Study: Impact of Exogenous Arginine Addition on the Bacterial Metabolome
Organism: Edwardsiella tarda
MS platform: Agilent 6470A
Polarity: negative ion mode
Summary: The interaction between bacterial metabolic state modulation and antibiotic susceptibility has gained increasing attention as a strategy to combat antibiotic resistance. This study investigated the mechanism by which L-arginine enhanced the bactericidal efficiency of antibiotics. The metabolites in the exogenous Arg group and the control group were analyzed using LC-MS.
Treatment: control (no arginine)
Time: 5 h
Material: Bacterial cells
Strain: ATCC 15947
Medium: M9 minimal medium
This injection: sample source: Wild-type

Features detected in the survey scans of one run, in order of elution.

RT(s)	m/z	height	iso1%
407	333.1290	9.6e5	-
407	255.0660	5.8e5	-
407	165.0546	5.8e5	-
408	210.0764	1.4e6	-
408	587.0139	1.2e6	-
408	251.1647	1.0e6	-
408	470.9878	9.8e5	-
408	651.0272	6.9e5	-
408	540.9913	6.6e5	-
408	665.0439	6.6e5	-
408	474.9814	5.7e5	-
408	459.2020	3.8e6	26
408	619.0207	1.1e6	-
408	502.9946	1.0e6	-
408	384.1659	9.3e5	-
408	558.1188	8.8e5	-
408	563.0352	8.7e5	-
408	504.9913	5.8e5	-
408	508.9846	5.7e5	-
409	242.1756	9.7e5	-
409	334.9060	9.2e5	-
409	538.9942	7.4e5	-
409	647.0540	5.7e5	-
410	301.1205	2.4e6	-
410	582.9998	9.2e5	-
410	268.9466	5.7e5	-
410	472.9843	5.5e5	-
410	336.9726	7.0e5	-
410	434.0122	6.6e5	-
411	227.1646	2.8e6	-
411	395.2430	2.6e6	24
411	422.2390	7.4e5	-
411	295.1522	6.3e5	-
411	532.2288	4.7e6	28
411	390.2394	2.6e6	-
411	395.2196	1.4e6	-
411	600.2168	1.4e6	-
411	668.2043	7.0e5	-
411	523.2784	5.9e5	-
411	637.0090	5.5e5	-
412	270.2072	5.3e6	15
412	309.0764	1.0e6	-
412	338.1944	8.3e5	-
413	368.9767	2.4e6	-
413	497.2517	8.9e5	-
413	510.9851	6.0e5	-
413	683.0331	5.5e5	-
413	609.0180	5.6e5	-
413	211.9172	5.4e5	-
414	368.1838	2.9e6	20
414	102.9555	2.2e6	-
414	306.9186	1.8e6	-
414	412.9661	1.4e6	-
414	291.1598	1.0e6	-
414	362.1758	7.5e5	-
414	503.2385	1.1e6	-
414	287.1292	7.4e5	-
414	385.9381	6.6e5	-
414	308.9152	5.9e5	-
415	229.1803	7.0e5	-
416	258.1495	2.5e6	-
416	412.2100	1.3e6	-
416	431.1969	1.1e6	-
416	602.2324	1.5e6	-
417	670.2199	7.5e5	-
417	309.1127	6.4e5	-
417	566.1821	5.5e5	-
417	249.1491	9.6e5	-
418	478.2568	1.4e6	-
418	215.1645	9.7e5	-
418	187.1330	8.2e5	-
419	353.1131	4.1e6	19
419	503.2026	2.3e6	26
419	267.1023	1.7e6	-
419	421.1007	1.2e6	-
419	443.0824	9.6e5	-
419	335.0897	6.1e5	-
419	267.1962	1.6e6	-
419	494.2518	1.0e6	-
419	571.1900	6.3e5	-
419	647.0514	5.5e5	-
420	307.0973	6.8e5	-
421	345.0312	2.4e6	-
421	351.1784	2.0e6	-
421	183.1016	1.3e6	-
421	277.1416	6.9e5	-
421	402.8932	6.7e5	-
421	419.1657	6.1e5	-
422	283.1100	2.3e6	18
422	112.9623	9.7e5	-
422	287.2224	4.8e6	17
422	261.1281	8.4e5	-
423	301.1204	2.0e6	-
423	510.9852	1.2e6	51
423	355.2098	9.3e5	-
423	492.9752	8.0e5	49
423	170.9431	7.4e5	-
423	112.9795	5.5e5	-
423	181.9753	5.5e5	-
423	463.3005	7.7e5	-
